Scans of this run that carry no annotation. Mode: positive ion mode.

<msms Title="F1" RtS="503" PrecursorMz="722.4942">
<x>685.4376 686.4411 551.3276 495.2631 607.3914 663.4546 552.3310 608.3950 496.2670 664.4581 439.1993</x>
<i>100 31 23 21 19 12 9 9 7 7 4</i>
</msms>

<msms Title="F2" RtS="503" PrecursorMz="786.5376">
<x>124.0616 551.3272 607.3920 495.2632 663.4547 608.3958 664.4588 552.3295 496.2669 125.0619 439.1992 123.0667 609.3961 122.0706 553.3332 665.4604</x>
<i>100 31 29 25 24 13 12 10 8 8 4 3 3 3 3 3</i>
</msms>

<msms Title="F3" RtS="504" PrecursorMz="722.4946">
<x>685.4375 686.4412 551.3276 495.2635 607.3911 663.4549 552.3309 608.3937 496.2657 664.4588 439.1987 609.3981</x>
<i>100 31 24 23 22 15 10 10 8 7 5 2</i>
</msms>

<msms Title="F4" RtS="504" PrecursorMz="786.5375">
<x>124.0617 607.3909 551.3263 663.4545 495.2640 608.3939 664.4582 552.3303 125.0628 496.2654 439.1983 123.0675 609.3992 122.0713 665.4620</x>
<i>100 33 32 23 23 15 12 11 10 7 5 4 3 3 2</i>
</msms>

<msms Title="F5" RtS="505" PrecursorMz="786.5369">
<x>124.0615 551.3269 607.3913 495.2633 663.4549 608.3948 552.3323 664.4583 496.2669 125.0607 439.1993 122.0699 123.0670 665.4579 497.2676 609.3969</x>
<i>100 34 33 27 24 13 12 11 9 9 4 3 3 3 3 3</i>
</msms>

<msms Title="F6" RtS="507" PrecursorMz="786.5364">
<x>124.0617 551.3267 607.3896 495.2630 663.4528 608.3939 552.3304 664.4572 125.0619 496.2670 439.1968 122.0703 123.0667 609.3981 665.4655 553.3303</x>
<i>100 33 31 27 24 16 13 12 8 8 4 4 3 3 3 2</i>
</msms>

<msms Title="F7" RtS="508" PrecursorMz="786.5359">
<x>124.0615 551.3265 607.3906 495.2633 663.4531 552.3306 608.3931 664.4569 496.2657 125.0632 439.1992 609.3990 665.4604 123.0667 122.0701 553.3324</x>
<i>100 35 29 26 21 13 12 10 8 8 4 3 3 3 3 2</i>
</msms>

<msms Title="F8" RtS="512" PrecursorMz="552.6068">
<x>552.6079 550.6278 296.3200 297.3233 534.5966 550.4500 300.3153 208.1888 535.6000 298.3349 301.3155 147.0950 264.2568 324.3502 194.1721</x>
<i>100 81 48 13 7 6 5 3 3 3 2 2 2 2 2</i>
</msms>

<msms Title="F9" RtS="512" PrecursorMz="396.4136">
<x>396.4131 394.3405 394.2336 147.0925 209.0633</x>
<i>100 14 7 6 5</i>
</msms>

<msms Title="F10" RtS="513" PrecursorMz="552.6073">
<x>552.6061 550.6261 296.3200 297.3224 534.5964 300.3138 535.6006 550.4645 194.1702 298.3318 268.2859 195.1754 324.3560 282.3058 301.3237</x>
<i>100 69 59 11 7 6 5 4 3 3 2 2 2 2 2</i>
</msms>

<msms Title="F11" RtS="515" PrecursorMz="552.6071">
<x>552.6063 550.6265 296.3202 297.3234 534.5956 300.3155 535.5967 550.4608 298.3311 549.4689 282.3029 301.3256 268.2866</x>
<i>100 68 53 11 6 5 4 3 3 2 2 2 1</i>
</msms>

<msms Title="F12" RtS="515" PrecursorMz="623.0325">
<x>540.0062 623.0322 558.0134 477.9872 393.9649 475.9891 455.9806 331.9441 541.0071 415.9651 620.7064 289.9338 457.9787 413.9694 621.5037 353.9449 478.9797 290.9132 269.9250 620.4954 351.9521 267.9268</x>
<i>100 92 38 35 22 22 17 12 12 11 9 8 8 8 6 6 5 5 5 4 4 4</i>
</msms>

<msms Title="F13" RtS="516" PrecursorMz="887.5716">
<x>591.2584 609.2703 887.5711 592.2595 610.2706 608.2646 549.2481 869.5537 559.2358 531.2363 885.5560 593.2695 548.2488 870.5656 885.6458 532.2430 550.2477 884.7043 607.2496 533.2704 611.2856 871.5485</x>
<i>100 49 37 34 19 17 12 10 10 10 8 7 7 7 6 5 5 5 4 3 3 3</i>
</msms>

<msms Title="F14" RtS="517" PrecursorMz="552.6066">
<x>552.6055 550.6259 296.3201 297.3231 300.3152 534.5953 298.3335 550.4515 535.6021 282.2996 268.2913 283.2524 550.5245 324.3524</x>
<i>100 65 54 11 10 8 4 2 2 2 2 2 1 1</i>
</msms>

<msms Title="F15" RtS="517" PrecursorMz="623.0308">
<x>623.0324 540.0036 477.9870 558.0113 475.9937 455.9803 393.9620 331.9449 413.9688 415.9663 541.0056 351.9523 289.9343 620.7004 353.9482 621.4058 395.9570 290.9201 478.9832 391.9686</x>
<i>100 84 28 26 21 18 17 14 13 13 9 8 6 6 6 6 4 4 4 4</i>
</msms>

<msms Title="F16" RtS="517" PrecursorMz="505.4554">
<x>505.4544 503.4401 437.1885 503.2876 503.3548 502.4217 503.4997 502.3365 502.4667 403.1801 484.4891 351.1662</x>
<i>100 32 12 11 7 6 6 5 4 4 4 4</i>
</msms>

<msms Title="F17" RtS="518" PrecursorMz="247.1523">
<x>124.0617 148.0643 165.0927 107.0331 125.0634 149.0668 83.0306 189.0952</x>
<i>100 32 10 7 4 3 3 2</i>
</msms>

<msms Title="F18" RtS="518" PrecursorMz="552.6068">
<x>552.6072 550.6267 296.3215 297.3221 534.5960 300.3142 535.5950 550.5293 282.2997 298.3339 283.2487 549.3297 301.3230</x>
<i>100 67 58 13 7 5 4 2 2 2 2 2 1</i>
</msms>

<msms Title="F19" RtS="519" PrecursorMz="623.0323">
<x>540.0033 623.0326 477.9868 558.0172 475.9889 393.9636 331.9462 455.9885 415.9669 413.9717 541.0021 457.9837 351.9530 289.9332 620.7134 373.9573 204.9603 269.9250 353.9488 349.9658 602.0281</x>
<i>100 95 36 25 18 18 13 13 10 10 8 7 7 7 6 6 5 5 5 4 4</i>
</msms>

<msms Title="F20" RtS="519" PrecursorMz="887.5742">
<x>591.2602 592.2635 609.2689 887.5712 610.2701 608.2615 869.5586 531.2341 593.2665 559.2350 548.2399 870.5692 549.2520 611.2725 885.5626 532.2392 560.2353 885.6547 515.2421 871.5523 607.2601 550.2474</x>
<i>100 47 45 26 18 16 14 10 8 8 7 7 6 5 5 5 5 4 4 4 3 3</i>
</msms>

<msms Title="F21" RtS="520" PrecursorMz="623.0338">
<x>623.0324 540.0057 558.0148 477.9855 475.9907 393.9643 455.9803 415.9634 351.9510 541.0054 331.9447 289.9322 413.9746 620.7002 311.9377 125.9652 373.9565 457.9819 621.5120 329.9501 290.9164 292.9093</x>
<i>100 87 34 30 20 20 15 12 11 11 11 8 7 5 5 5 5 5 5 5 4 4</i>
</msms>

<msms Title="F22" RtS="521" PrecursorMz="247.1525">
<x>124.0616 148.0646 107.0331 165.0927 125.0633 189.0970 83.0310 126.0689</x>
<i>100 27 11 7 7 5 3 2</i>
</msms>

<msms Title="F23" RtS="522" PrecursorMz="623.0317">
<x>623.0312 540.0063 477.9856 558.0159 393.9622 455.9802 475.9915 415.9651 331.9464 413.9699 541.0047 620.7086 620.5018 391.9678 457.9783 395.9598 289.9292 559.0153 245.9208 353.9489 329.9469 269.9250</x>
<i>100 84 36 21 20 19 16 14 13 13 11 8 7 7 6 6 5 5 5 5 5 4</i>
</msms>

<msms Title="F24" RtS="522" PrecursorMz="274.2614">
<x>274.2630 88.0456 256.2504 106.0601 102.0605 254.2316</x>
<i>100 23 18 13 7 6</i>
</msms>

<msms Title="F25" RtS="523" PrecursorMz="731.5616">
<x>433.3030 731.5598 729.5435 434.3076 319.2152 728.5353 321.2310 320.2192 431.2910 728.5819 687.4465 435.3122 432.2923 697.5594 713.5478 711.5377 729.6824 714.5566</x>
<i>100 57 49 38 16 7 7 6 6 5 5 4 4 3 3 3 2 2</i>
</msms>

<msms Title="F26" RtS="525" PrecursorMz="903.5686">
<x>903.5690 885.5602 886.5610 520.2459 606.2852 575.2645 519.2381 607.2840 661.3022 521.2496 492.2518 887.5693 901.5494 576.2695 662.3089 825.5389 548.2774 826.5478 593.2748 515.2458 853.5322 591.2667</x>
<i>100 43 33 29 27 20 12 12 11 11 10 9 8 8 7 6 5 5 5 4 4 4</i>
</msms>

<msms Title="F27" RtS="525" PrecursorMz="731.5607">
<x>433.3021 729.5472 731.5616 434.3066 319.2154 321.2287 431.2862 435.3150 728.5376 713.5482 322.2317 697.5540 711.5448 432.2932 320.2206 687.4490 686.4467 714.5514 377.3103</x>
<i>100 62 57 34 14 11 8 7 7 4 3 3 3 3 3 3 2 2 2</i>
</msms>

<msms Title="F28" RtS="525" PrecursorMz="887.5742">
<x>591.2600 592.2650 887.5732 609.2717 610.2735 608.2593 549.2538 593.2701 869.5624 559.2410 531.2377 885.5665 870.5782 575.2664 560.2361 532.2402 548.2342 611.2691 591.2012 515.2457 516.2479 576.2714</x>
<i>100 47 47 43 21 17 13 11 10 9 9 8 6 5 5 4 4 4 4 3 3 3</i>
</msms>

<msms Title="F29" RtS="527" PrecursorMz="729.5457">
<x>433.3027 729.5468 685.4401 434.3073 319.2171 686.4380 727.5299 431.2870 321.2307 687.4415 435.3091 432.2897 320.2177 727.6545 377.3115 713.5449 379.3236 378.3174 711.5441 697.5411 157.0833 429.2976</x>
<i>100 67 45 39 32 22 20 11 9 8 6 5 5 4 4 3 3 3 3 2 2 2</i>
</msms>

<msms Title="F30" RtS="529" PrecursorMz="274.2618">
<x>274.2617 256.2525 88.0456 254.2342 106.0584 230.1248 148.0658 230.2182 212.2182 100.0486</x>
<i>100 20 12 10 7 7 6 6 5 5</i>
</msms>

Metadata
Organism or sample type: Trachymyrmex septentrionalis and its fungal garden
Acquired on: impact HD
Run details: latitude and longitude as deposited: 39.87 N, 74.53 W; extract: dichloromethane:methanol 2:1; material: fungus garden
Project: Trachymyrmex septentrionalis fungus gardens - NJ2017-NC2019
